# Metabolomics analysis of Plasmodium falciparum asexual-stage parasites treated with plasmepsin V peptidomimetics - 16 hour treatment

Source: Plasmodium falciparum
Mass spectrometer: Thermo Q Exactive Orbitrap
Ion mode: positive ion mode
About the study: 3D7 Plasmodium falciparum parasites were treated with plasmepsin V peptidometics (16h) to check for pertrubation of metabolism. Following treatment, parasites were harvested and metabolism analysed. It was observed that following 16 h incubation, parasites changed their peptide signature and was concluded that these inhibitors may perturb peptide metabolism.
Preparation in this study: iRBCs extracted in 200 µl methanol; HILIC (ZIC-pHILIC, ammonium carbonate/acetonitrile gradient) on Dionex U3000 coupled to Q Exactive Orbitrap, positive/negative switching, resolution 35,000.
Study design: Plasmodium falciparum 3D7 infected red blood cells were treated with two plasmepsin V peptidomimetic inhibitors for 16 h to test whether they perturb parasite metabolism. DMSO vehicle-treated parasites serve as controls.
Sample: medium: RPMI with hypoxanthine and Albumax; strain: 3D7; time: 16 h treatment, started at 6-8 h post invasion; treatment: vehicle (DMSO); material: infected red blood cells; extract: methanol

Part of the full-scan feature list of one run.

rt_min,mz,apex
2.36,456.351,4.8e4
2.36,227.199,4.6e4
2.39,928.754,5.7e4
2.39,539.846,4.8e4
2.39,195.065,3.9e4
2.39,163.075,3.6e4
2.39,453.892,3.4e4
2.41,130.966,6.3e4
2.41,495.883,5.8e4
2.41,163.133,3.4e4
2.42,199.169,5.0e4
2.42,236.922,3.9e4
2.44,948.765,5.9e4
2.44,696.819,5.3e4
2.44,1032.753,5.2e4
2.44,927.782,3.7e4
2.45,780.804,4.6e4
2.45,874.301,4.2e4
2.47,780.798,4.5e4
2.49,1095.248,3.9e4
2.50,212.033,3.7e4
2.50,790.319,3.7e4
2.50,349.265,3.5e4
2.52,241.154,4.1e4
2.52,317.172,3.9e4
2.52,917.765,3.9e4
2.53,251.164,6.0e4
2.53,759.320,4.5e4
2.55,348.773,4.4e4
2.55,1273.701,3.3e4
2.57,1242.701,5.8e4
2.58,623.828,3.7e4
2.60,633.850,4.9e4
2.60,843.802,4.5e4
2.60,275.913,4.0e4
2.60,433.883,3.4e4
2.61,128.963,4.8e4
2.61,958.284,3.4e4
2.63,698.792,7.0e4
2.63,128.943,5.4e4
2.63,227.152,4.1e4
2.63,1000.275,4.0e4
2.63,497.855,3.4e4
2.65,340.216,7.7e4
2.65,453.278,5.6e4
2.65,770.310,3.7e4
2.65,196.105,3.6e4
2.66,969.775,3.8e4
2.66,298.922,3.8e4
2.68,1012.738,4.0e4
2.68,497.306,3.9e4
2.73,452.359,5.5e4
2.73,1189.720,5.4e4
2.73,633.850,5.3e4
2.74,801.812,5.7e4
2.74,230.140,5.6e4
2.74,475.873,5.2e4
2.74,682.518,5.1e4
2.74,128.971,4.8e4
2.74,173.080,4.4e4
2.74,1011.765,4.3e4
2.74,340.327,4.2e4
2.74,130.159,4.0e4
2.74,128.935,3.9e4
2.76,348.773,4.6e4
2.77,393.311,4.0e4
2.77,664.347,3.9e4
2.77,121.072,3.5e4
2.79,466.844,7.0e4
2.79,832.311,3.7e4
2.81,780.798,6.3e4
2.82,864.783,5.1e4
2.82,782.774,4.7e4
2.84,665.819,3.5e4
2.84,969.273,3.4e4
2.85,1178.730,7.1e4
2.85,435.854,5.0e4
2.85,749.800,4.1e4
2.87,1158.721,5.0e4
2.87,1231.708,4.6e4
2.87,748.328,4.3e4
2.88,398.884,7.4e4
2.88,948.767,7.1e4
2.88,128.962,5.7e4
2.88,128.937,4.8e4
2.88,227.199,4.8e4
2.88,340.190,4.7e4
2.88,1179.230,3.8e4
2.90,466.843,5.9e4
2.90,717.329,4.8e4
2.90,528.888,3.4e4
2.93,1116.737,4.8e4
2.93,675.338,4.4e4
2.95,760.791,4.9e4
2.95,1200.716,4.1e4
2.95,1053.255,3.9e4
2.96,969.776,4.5e4
2.96,185.042,3.9e4
2.96,1209.726,3.9e4
2.98,592.831,9.5e4
2.98,1083.755,5.7e4
2.98,349.264,4.4e4
2.98,611.867,4.0e4
3.01,928.756,5.0e4
3.01,854.292,3.6e4
3.01,686.327,3.4e4
3.03,381.903,4.2e4
3.04,864.783,5.1e4
3.04,844.772,4.7e4
3.04,320.904,3.4e4
3.06,132.964,4.2e4
3.08,486.836,1.4e5
3.08,696.816,7.4e4
3.08,612.836,6.4e4
3.08,927.780,3.8e4
3.09,130.159,4.4e4
3.09,319.903,4.3e4
3.09,623.828,4.0e4
3.09,128.966,3.5e4
3.09,212.033,3.4e4
3.12,373.233,6.3e4
3.12,128.943,6.1e4
3.12,874.301,4.0e4
3.12,622.356,3.8e4
3.14,801.310,5.0e4
3.16,636.791,7.3e4
3.16,124.087,3.9e4
3.17,537.874,7.6e4
3.20,748.329,4.7e4
3.20,1200.711,4.7e4
3.20,1053.758,4.6e4
3.20,581.837,4.6e4
3.20,779.830,4.5e4
3.22,358.892,2.1e5
3.22,990.756,1.0e5
3.22,405.198,7.5e4
3.22,1242.701,5.2e4
3.22,413.289,5.1e4
3.22,720.773,4.0e4
3.22,958.281,3.5e4
3.24,1167.735,3.6e4
3.25,340.225,5.6e4
3.25,297.921,5.2e4
3.25,706.338,3.7e4
3.25,435.854,3.5e4
3.27,128.943,4.9e4
3.27,453.892,3.4e4
3.28,527.886,6.6e4
3.28,128.963,6.5e4
3.28,340.302,6.2e4
3.28,927.284,4.8e4
3.28,227.199,4.7e4
3.28,885.291,4.3e4
3.28,381.903,3.6e4
3.30,506.873,7.1e4
3.30,1074.738,6.5e4
3.32,1063.746,5.5e4
3.32,128.970,5.2e4
3.32,875.774,3.8e4
3.32,195.065,3.6e4
3.33,499.827,4.9e4
3.33,186.124,4.1e4
3.35,393.863,8.0e4
3.35,695.849,4.1e4
3.36,549.868,4.4e4
3.36,447.848,3.9e4
3.36,764.736,3.6e4
3.38,352.754,4.4e4
3.38,169.949,4.2e4
3.38,1095.745,3.7e4
3.38,158.154,3.5e4
3.38,256.059,3.5e4
3.40,464.834,4.6e4
3.40,927.781,4.4e4
3.40,1106.241,4.1e4
3.40,698.541,3.5e4
3.40,665.819,3.3e4
3.41,658.773,1.2e5
3.41,128.963,6.4e4
3.41,633.849,5.5e4
3.41,365.206,3.4e4
3.43,362.742,1.1e5
3.43,530.828,9.6e4
3.43,843.802,5.0e4
3.43,341.885,4.7e4
3.43,1147.729,4.2e4
3.43,759.318,4.2e4
3.44,199.169,3.6e4
3.46,100.112,7.0e4
3.46,517.866,4.3e4
3.46,327.008,4.1e4
3.46,145.097,3.4e4
3.47,118.086,5.5e4
3.47,539.847,4.5e4
3.47,207.124,4.0e4
3.49,235.080,3.4e4
3.52,226.180,4.2e4
3.52,272.233,3.4e4
3.54,745.476,7.2e4
3.54,100.112,6.8e4
3.54,1214.415,5.9e4
3.54,1047.456,5.7e4
3.54,877.476,5.4e4
3.54,650.517,4.7e4
3.55,747.492,1.4e5
3.55,942.482,7.7e4
3.55,95.391,6.4e4
3.55,771.493,5.4e4
3.55,97.610,4.5e4
3.55,849.538,4.5e4
3.57,986.468,1.7e5
3.57,1130.430,7.2e4
3.57,933.540,6.6e4
3.57,871.596,5.7e4
3.57,1008.450,5.6e4
3.57,95.279,5.1e4
3.58,885.540,1.9e5
3.58,1046.451,1.3e5
3.58,721.475,1.2e5
3.58,764.535,1.0e5
3.58,93.397,9.9e4
3.58,717.443,9.5e4
3.58,646.484,8.8e4
3.58,769.474,8.0e4
3.58,964.479,7.8e4
3.58,985.456,7.7e4
3.58,93.284,7.7e4
3.60,598.486,2.1e5
3.60,918.479,1.9e5
3.60,887.562,1.6e5
3.60,624.501,1.6e5
3.60,853.559,8.5e4
3.60,743.461,8.5e4
3.60,741.443,8.3e4
3.60,92.722,7.2e4
3.60,725.509,7.2e4
3.60,87.839,4.8e4
3.62,904.500,2.3e5
3.62,910.548,2.2e5
3.62,854.488,1.9e5
3.62,575.502,1.2e5
3.62,723.490,1.2e5
3.62,95.167,1.2e5
3.62,95.391,1.0e5
3.62,822.560,8.9e4
3.62,798.532,8.9e4
3.62,90.058,8.4e4
3.62,93.284,8.3e4
3.62,651.525,7.0e4
3.62,820.546,4.3e4
3.62,93.508,4.3e4
3.62,679.449,3.9e4
3.63,719.461,2.4e5
3.63,984.451,1.8e5
3.63,93.173,1.6e5
3.63,90.505,1.3e5
3.63,831.496,1.2e5
3.63,848.539,1.1e5
3.63,876.472,1.1e5
3.63,87.839,8.9e4
3.63,1253.797,7.3e4
3.63,931.609,4.9e4
3.65,884.534,2.5e5
3.65,627.531,2.5e5
3.65,808.509,2.3e5
3.65,695.460,1.9e5
3.65,90.279,1.9e5
3.65,92.836,1.7e5
3.65,931.526,1.6e5
3.65,655.507,1.2e5
3.65,383.217,1.2e5
3.65,806.493,1.2e5
3.65,203.134,1.0e5
3.65,888.566,9.6e4
3.66,852.556,2.3e5
3.66,697.475,2.2e5
3.66,963.473,2.2e5
3.66,369.351,2.0e5
3.66,781.593,2.0e5
3.66,93.061,1.6e5
3.66,902.573,1.5e5
3.66,907.525,1.3e5
3.66,223.096,1.3e5
3.66,577.519,1.2e5
3.66,911.554,1.2e5
3.66,93.397,1.1e5
3.66,239.139,9.1e4
3.66,370.355,8.8e4
3.66,100.510,3.7e4
3.68,669.334,2.2e5
3.68,641.302,1.8e5
3.69,647.458,2.1e5
3.69,880.587,1.9e5
3.69,674.642,1.6e5
3.69,631.623,1.6e5
3.69,651.643,1.5e5
3.69,772.520,1.5e5
3.69,648.461,1.5e5
3.71,798.538,2.5e5
3.71,952.806,2.2e5
3.71,786.520,1.8e5
3.71,1194.814,1.8e5
3.71,634.611,1.7e5
3.71,793.557,1.7e5
3.71,89.842,1.5e5
3.71,725.395,1.5e5
3.71,612.554,1.4e5
3.71,90.177,1.2e5
3.72,681.478,3.4e5
3.72,933.774,3.2e5
3.72,566.550,2.3e5
3.72,628.603,1.9e5
3.72,697.364,1.9e5
3.75,86.727,2.4e5
3.77,755.575,3.0e5
3.77,739.507,1.4e5
3.77,89.954,1.1e5
3.78,89.842,3.1e5
3.78,798.601,2.9e5
3.78,89.730,2.2e5
3.78,87.735,1.2e5
3.80,90.177,2.6e5
3.81,822.634,2.8e5
3.81,820.618,2.7e5
3.81,87.061,1.9e5
3.81,128.949,1.4e5
3.83,793.592,3.2e5
3.83,743.582,3.1e5
3.83,189.891,1.5e5
3.83,190.144,1.5e5
3.83,92.733,1.3e5
3.84,90.177,3.3e5
3.84,447.383,1.6e5
3.84,189.640,1.6e5
3.84,90.520,1.5e5
3.84,727.543,1.5e5
3.84,90.290,1.4e5
3.84,90.407,1.2e5
3.86,764.596,3.2e5
3.86,86.727,2.3e5
3.86,87.735,1.4e5
3.86,730.526,1.3e5
3.87,738.503,2.8e5
3.89,791.627,1.6e5
3.89,90.185,1.1e5
3.90,86.727,2.6e5
3.90,86.839,1.0e5
3.92,279.159,1.4e5
3.95,89.618,3.3e5
3.95,632.100,2.9e5
3.95,762.509,2.9e5
3.95,360.289,1.4e5
3.95,274.935,1.1e5
3.97,700.441,2.7e5
3.97,413.265,2.5e5
3.97,184.075,2.3e5
3.97,402.882,2.1e5
3.97,532.385,8.6e4
3.98,736.085,2.9e5
3.98,681.519,2.7e5
4.00,267.172,3.3e5
4.00,667.120,2.5e5
4.00,822.557,2.3e5
4.00,184.066,2.3e5
4.00,827.697,2.3e5
4.01,741.463,3.2e5
4.01,86.727,1.5e5
4.03,741.587,2.8e5
4.04,795.605,3.2e5
4.04,680.984,3.1e5
4.04,739.242,3.0e5
4.06,818.762,2.9e5
4.06,637.399,2.8e5
4.06,90.520,2.6e5
4.07,757.974,3.3e5
4.07,624.395,3.3e5
4.07,763.479,2.9e5
4.07,631.845,2.8e5
4.07,689.632,2.8e5
4.07,758.916,2.5e5
4.07,745.547,2.2e5
4.07,548.865,1.3e5
4.09,641.304,3.0e5
4.09,707.042,2.6e5
4.09,731.542,2.0e5
4.09,788.527,1.7e5
4.10,632.493,3.3e5
4.10,735.016,3.2e5
4.10,757.618,2.9e5
4.10,87.511,2.6e5
4.10,347.159,2.5e5
4.10,762.505,2.4e5
4.10,279.158,2.1e5
4.12,651.410,3.2e5
4.12,758.221,2.9e5
4.12,670.755,2.8e5
4.12,710.111,2.5e5
4.12,733.615,2.4e5
4.13,661.527,3.3e5
4.13,780.235,3.3e5
